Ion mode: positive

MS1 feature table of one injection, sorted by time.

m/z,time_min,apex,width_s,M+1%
115.994,0.73,2.3e1,3,-
675.845,0.73,1.3e1,4,-
151.954,0.73,1.1e1,4,-
242.006,0.74,2.9e1,3,-
149.959,0.74,2.4e1,4,-
582.690,0.83,3.2e1,2,-
298.999,0.85,2.9e1,4,-
120.072,0.85,3.8e1,3,-
118.088,0.87,3.4e1,3,-
223.978,0.87,1.8e1,4,-
204.087,0.88,1.2e1,3,-
427.098,0.93,4.3e1,4,-
112.056,0.94,4.1e1,2,-
219.102,0.94,3.9e1,2,-
109.032,0.94,2.9e1,3,-
414.047,0.94,2.7e1,3,-
265.026,0.95,4.5e1,8,-
337.093,0.95,4.0e1,3,-
645.163,0.95,2.7e1,3,-
775.153,0.96,3.2e1,3,-
838.154,0.96,1.6e1,3,-
861.116,0.96,2.3e1,3,-
397.046,0.98,2.5e1,5,-
519.015,0.98,2.5e1,6,-
518.022,0.98,2.3e1,4,-
157.017,0.98,2.1e1,6,-
613.190,1.01,1.1e1,3,-
230.990,1.03,1.7e1,5,-
476.175,1.03,9.3e0,6,-
231.002,1.05,2.0e1,6,-
115.043,1.05,1.2e1,6,-
152.062,1.05,6.1e0,5,-
275.998,1.06,3.4e1,8,-
139.035,1.07,7.1e0,7,-
308.094,1.07,5.1e0,4,-
133.064,1.08,1.8e1,7,-
128.962,1.08,7.5e0,4,-
227.019,1.09,2.1e1,5,-
265.019,1.10,1.9e1,6,-
215.023,1.10,6.1e0,3,-
323.892,1.10,4.1e0,4,-
113.969,1.12,1.7e1,5,-
123.013,1.12,5.1e0,4,-
245.001,1.12,2.2e1,9,-
175.121,1.12,1.0e1,3,-
141.961,1.13,2.2e1,6,-
275.993,1.13,1.9e1,5,-
461.975,1.13,8.1e0,6,-
104.073,1.13,4.1e0,4,-
394.996,1.14,1.2e1,3,-
210.946,1.14,1.2e1,3,-
145.053,1.14,9.1e0,3,-
280.951,1.15,2.7e1,4,-
543.143,1.15,2.7e1,5,-
205.959,1.16,2.9e1,7,-
113.026,1.17,2.2e1,6,-
189.044,1.17,1.2e1,8,-
148.063,1.18,3.6e1,8,-
363.003,1.18,3.1e1,5,-
105.118,1.19,9.1e0,4,-
110.011,1.20,8.1e0,3,-
116.075,1.21,8.2e0,4,-
219.098,1.21,4.1e0,5,-
185.958,1.23,1.1e1,3,-
307.086,1.23,9.6e0,6,-
223.071,1.24,5.1e0,2,-
396.044,1.25,1.8e1,9,-
102.093,1.25,1.4e1,4,-
174.899,1.25,6.4e0,6,-
128.957,1.27,1.3e1,8,-
153.072,1.27,6.1e0,5,-
130.051,1.28,2.2e1,8,-
158.973,1.28,1.4e1,4,-
133.064,1.28,1.1e1,5,-
307.073,1.29,9.5e0,6,-
130.056,1.30,2.7e1,9,-
145.962,1.30,1.2e1,5,-
111.031,1.30,4.1e0,3,-
145.973,1.31,1.7e1,4,-
406.995,1.31,9.1e0,4,-
136.068,1.32,2.7e1,5,-
112.056,1.32,2.4e1,2,-
189.043,1.32,2.0e1,8,-
115.044,1.32,1.9e1,11,-
206.058,1.32,5.1e0,5,-
161.095,1.33,3.4e1,3,-
127.044,1.33,1.5e1,5,-
129.027,1.33,1.1e1,7,-
138.060,1.33,7.1e0,4,-
175.119,1.33,5.1e0,5,-
124.044,1.34,2.9e1,2,-
113.968,1.34,2.6e1,15,-
148.067,1.34,2.2e1,4,-
134.054,1.34,7.1e0,6,-
105.112,1.34,4.1e0,2,-
242.999,1.35,4.4e1,4,-
185.952,1.35,1.8e1,4,-
260.980,1.35,8.1e0,4,-
102.058,1.35,7.1e0,4,-
128.952,1.36,1.4e1,6,-
393.982,1.39,8.1e0,3,-
158.964,1.40,2.0e1,3,-
396.045,1.40,1.1e1,3,-
151.063,1.41,1.3e1,4,-
104.057,1.42,3.2e1,5,-
134.039,1.43,9.9e0,4,-
148.064,1.44,1.9e1,6,-
130.053,1.44,1.8e1,3,-
409.011,1.45,8.1e0,5,-
307.086,1.45,1.1e1,6,-
134.056,1.46,8.1e0,7,-
187.032,1.47,2.3e1,8,-
215.028,1.47,1.6e1,3,-
263.965,1.48,1.9e1,4,-
475.951,1.48,5.1e0,5,-
461.991,1.49,3.0e1,5,-
107.077,1.49,6.1e0,9,-
391.988,1.50,1.5e1,4,-
116.073,1.50,5.1e0,5,-
463.989,1.51,1.3e1,8,-
134.044,1.51,7.1e0,8,-
450.993,1.51,4.5e1,7,-
111.009,1.51,3.2e1,3,-
123.012,1.51,1.6e1,7,-
407.995,1.51,7.6e0,4,-
115.043,1.51,6.1e0,5,-
118.093,1.52,6.4e0,6,-
175.029,1.53,1.9e1,7,-
157.022,1.54,4.2e1,9,-
147.033,1.54,3.2e1,5,-
201.964,1.54,3.1e1,7,-
130.058,1.55,2.3e1,5,-
442.983,1.55,1.2e1,5,-
140.007,1.55,1.2e1,4,-
349.991,1.55,4.1e0,4,-
116.077,1.56,7.1e0,5,-
492.914,1.56,6.1e0,5,-
287.982,1.56,1.9e1,5,-
289.993,1.56,1.2e1,6,-
230.998,1.57,3.0e1,5,-
248.035,1.58,1.3e1,4,-
155.008,1.59,1.7e1,6,-
118.944,1.61,7.1e0,3,-
116.073,1.61,6.1e0,4,-
613.159,1.62,5.1e0,3,-
133.071,1.64,5.1e0,5,-
148.068,1.65,1.3e1,3,-
307.083,1.65,1.2e1,4,-
160.987,1.66,5.3e0,5,-
257.964,1.66,4.1e0,8,-
337.099,1.67,4.3e1,6,21
153.049,1.67,1.0e1,4,-
115.963,1.67,4.1e0,6,-
245.013,1.68,1.0e1,6,-
158.968,1.69,1.9e1,10,-
381.088,1.69,1.4e1,4,-
211.971,1.70,2.1e1,5,-
170.094,1.70,9.1e0,3,-
213.976,1.70,6.1e0,5,-
130.056,1.71,3.2e1,8,-
114.058,1.71,4.1e0,5,-
201.016,1.72,6.7e0,3,-
143.964,1.73,1.6e1,5,-
185.997,1.73,8.1e0,6,-
115.044,1.73,6.1e0,3,-
102.094,1.75,2.3e1,10,-
139.012,1.75,1.7e1,6,-
117.941,1.75,6.1e0,4,-
172.069,1.76,6.1e0,3,-
147.043,1.77,1.1e1,5,-
113.967,1.78,3.5e1,12,-
145.967,1.78,1.0e1,5,-
139.969,1.78,8.1e0,7,-
814.308,1.78,5.1e0,3,-
166.066,1.78,4.0e1,5,-
124.054,1.78,2.9e1,4,-
121.073,1.78,1.9e1,6,-
128.957,1.78,1.8e1,13,-
169.021,1.78,1.3e1,5,-
206.031,1.78,5.1e0,5,-
158.967,1.80,3.0e1,5,-
427.093,1.80,5.1e0,4,-
130.052,1.81,3.5e1,12,-
149.039,1.82,5.1e0,4,-
283.123,1.83,6.1e0,4,-
302.163,1.84,8.1e0,3,-
148.056,1.87,1.5e1,3,-
119.056,1.88,4.2e1,5,-
614.168,1.88,3.9e1,2,-
298.578,1.88,1.7e1,4,-
111.033,1.88,5.1e0,4,-
667.073,1.89,1.0e1,3,-
229.161,1.89,3.6e1,7,-
107.068,1.89,6.1e0,7,-
114.974,1.90,5.1e0,3,-
241.163,1.91,4.1e1,12,-
230.157,1.91,5.1e0,6,-
514.150,1.91,5.1e0,3,-
205.037,1.92,2.7e1,4,-
115.968,1.92,7.1e0,5,-
155.009,1.93,2.2e1,4,-
128.960,1.93,1.4e1,4,-
186.964,1.93,9.1e0,5,-
104.107,1.93,7.1e0,7,-
159.037,1.94,8.1e0,9,-
201.019,1.95,7.0e0,6,-
165.059,1.96,1.8e1,3,-
389.224,1.96,5.1e0,4,-
111.970,1.97,4.1e0,4,-
121.070,1.98,3.1e1,4,-
137.073,1.98,3.0e1,4,-
307.090,1.98,1.9e1,4,-
229.166,1.99,2.2e1,6,-
185.991,2.00,1.3e1,6,-
311.128,2.00,2.0e1,4,-
325.122,2.00,7.6e0,6,-
148.067,2.00,5.1e0,6,-
155.006,2.01,2.3e1,4,-
130.973,2.01,2.1e1,4,-
102.099,2.01,1.6e1,5,-
111.024,2.01,1.3e1,4,-
229.962,2.02,6.7e0,3,-
127.042,2.02,5.1e0,5,-
130.052,2.03,5.1e0,2,-
116.076,2.04,2.1e1,5,-
186.083,2.05,1.1e1,4,-
137.050,2.05,1.1e1,4,-
474.224,2.06,8.1e0,4,-
308.100,2.06,7.1e0,6,-
111.031,2.07,8.1e0,3,-
143.965,2.08,7.1e0,7,-
130.047,2.08,5.7e0,4,-
139.987,2.08,4.4e0,7,-
239.109,2.09,2.8e1,5,-
114.072,2.09,4.1e0,5,-
139.965,2.10,1.0e1,3,-
104.113,2.10,5.1e0,4,-
166.089,2.11,7.1e0,3,-
117.942,2.12,7.1e0,7,-
159.966,2.12,5.1e0,7,-
241.159,2.13,2.1e1,5,-
104.108,2.13,4.1e0,4,-
129.057,2.14,5.1e0,3,-
149.961,2.14,5.1e0,4,-
143.115,2.15,6.1e0,6,-
185.988,2.16,1.8e1,3,-
527.253,2.18,4.1e0,5,-
102.094,2.19,1.9e1,9,-
169.039,2.19,4.1e0,4,-
158.965,2.20,3.9e1,4,-
127.044,2.20,6.1e0,5,-
297.105,2.20,5.1e0,2,-
203.091,2.21,1.5e1,3,-
107.073,2.21,6.1e0,4,-
158.969,2.22,3.9e1,26,-
171.157,2.22,5.1e0,3,-
130.971,2.22,2.5e1,11,-
185.991,2.22,1.6e1,6,-
132.099,2.22,9.1e0,6,-
149.955,2.22,5.1e0,4,-
245.013,2.24,8.1e0,6,-
137.968,2.24,5.1e0,3,-
137.063,2.25,7.1e0,2,-
139.972,2.25,6.1e0,4,-
128.952,2.26,2.3e1,3,-
241.163,2.26,8.1e0,4,-
155.007,2.27,3.0e1,20,-
151.098,2.27,9.1e0,5,-
203.145,2.28,4.4e1,5,-
145.935,2.28,6.3e0,6,-
111.987,2.28,6.1e0,5,-
139.031,2.29,8.1e0,3,-
109.029,2.29,7.1e0,5,-
114.981,2.30,1.2e1,5,-
310.162,2.30,1.1e1,3,-
107.071,2.30,4.1e0,3,-
140.051,2.31,1.1e1,4,-
139.968,2.33,9.5e0,2,-
241.885,2.35,5.1e0,4,-
111.023,2.36,1.3e1,2,-
112.962,2.36,5.1e0,4,-
142.971,2.37,6.1e0,5,-
130.972,2.38,1.9e1,5,-
145.934,2.38,8.3e0,4,-
120.083,2.38,6.6e0,6,-
102.097,2.38,2.9e1,15,-
107.075,2.39,5.1e0,3,-
149.958,2.39,5.1e0,4,-
328.217,2.42,1.4e1,5,-
179.056,2.44,1.2e1,5,-
111.981,2.44,1.1e1,4,-
169.056,2.44,2.4e1,3,-
140.958,2.44,5.1e0,5,-
102.022,2.44,4.1e0,8,-
112.018,2.45,5.2e0,4,-
117.944,2.46,4.8e0,4,-
138.059,2.47,1.3e1,4,-
114.976,2.48,1.3e1,4,-
112.967,2.48,6.7e0,4,-
130.975,2.49,2.7e1,5,-
465.115,2.49,3.1e1,4,-
185.994,2.49,1.4e1,5,-
116.076,2.49,1.3e1,3,-
186.964,2.50,1.4e1,4,-
189.969,2.53,1.9e1,5,-
180.089,2.53,9.1e0,4,-
158.002,2.53,6.1e0,2,-
193.933,2.54,4.1e0,3,-
149.959,2.55,7.1e0,5,-
476.244,2.55,4.9e0,2,-
149.065,2.55,4.0e1,3,-
322.216,2.55,1.0e1,5,-
114.970,2.58,1.0e1,5,-
138.067,2.58,6.1e0,2,-
433.241,2.58,4.1e0,4,-
344.095,2.59,1.7e1,4,-
185.989,2.59,1.1e1,5,-
338.095,2.60,8.1e0,6,-
100.514,2.62,8.1e0,6,-
317.197,2.63,1.7e1,3,-
201.130,2.63,5.1e0,4,-
201.017,2.64,1.3e1,4,-
169.988,2.64,4.1e0,4,-
252.079,2.65,1.2e1,3,-
370.014,2.66,2.8e1,5,-
261.046,2.66,2.8e1,3,-
155.008,2.66,2.7e1,4,-
117.940,2.66,5.9e0,3,-
382.180,2.67,1.4e1,3,-
102.020,2.68,5.1e0,4,-
158.004,2.69,9.1e0,6,-
102.131,2.70,4.1e0,5,-
404.161,2.71,2.5e1,3,-
102.096,2.71,2.2e1,11,-
439.195,2.71,4.1e0,4,-
186.959,2.73,1.7e1,3,-
111.985,2.73,1.4e1,5,-
100.509,2.73,6.1e0,5,-
130.971,2.74,2.8e1,17,-
245.008,2.74,8.1e0,5,-
111.025,2.75,2.0e1,12,-
202.961,2.76,4.1e0,4,-
112.019,2.77,6.1e0,4,-
107.079,2.77,7.1e0,3,-
308.100,2.78,1.0e1,4,-
112.967,2.78,8.6e0,4,-
186.967,2.79,1.9e1,4,-
201.014,2.79,1.2e1,5,-
116.074,2.79,5.2e0,7,-
260.170,2.80,3.5e1,3,-
100.513,2.80,8.1e0,6,-
115.975,2.82,7.2e0,4,-
149.967,2.82,5.1e0,5,-
132.108,2.87,2.2e1,4,-
189.134,2.88,1.7e1,4,-
184.994,2.88,5.1e0,5,-
235.151,2.89,3.6e1,3,-
130.974,2.89,2.7e1,14,-
110.018,2.90,7.1e0,4,-
155.008,2.91,3.3e1,13,-
524.207,2.91,7.1e0,5,-
145.935,2.92,6.6e0,4,-
114.979,2.93,8.7e0,4,-
328.200,2.93,1.3e1,3,-
112.964,2.93,5.5e0,6,-
470.145,2.93,4.1e0,4,-
417.231,2.94,7.1e0,4,-
116.075,2.95,8.1e0,4,-
100.016,2.95,5.1e0,4,-
424.204,2.97,7.1e0,3,-
205.060,2.98,1.0e1,3,-
439.223,2.98,4.9e0,3,-
111.022,2.98,1.7e1,12,-
139.029,3.00,8.1e0,4,-
111.981,3.02,1.3e1,4,-
159.968,3.04,6.1e0,5,-
128.957,3.04,3.6e1,11,-
523.255,3.05,6.1e0,3,-
206.053,3.07,1.9e1,3,-
143.973,3.07,4.1e0,4,-
115.969,3.08,8.5e0,5,-
470.148,3.08,4.1e0,3,-
139.019,3.09,5.1e0,6,-
157.091,3.12,1.2e1,4,-
481.129,3.13,1.1e1,3,-
116.072,3.14,9.1e0,4,-
100.512,3.15,9.1e0,4,-
107.073,3.16,7.1e0,7,-
149.959,3.17,7.3e0,4,-
531.280,3.19,1.8e1,2,-
221.096,3.19,1.4e1,3,-
146.065,3.20,4.1e1,3,-
413.151,3.20,3.1e1,3,-
155.010,3.20,2.5e1,6,-
159.087,3.20,1.3e1,4,-
147.059,3.20,4.8e0,4,-
110.023,3.21,1.0e1,8,-
185.988,3.23,1.6e1,10,-
267.145,3.24,2.9e1,3,-
102.095,3.24,2.4e1,12,-
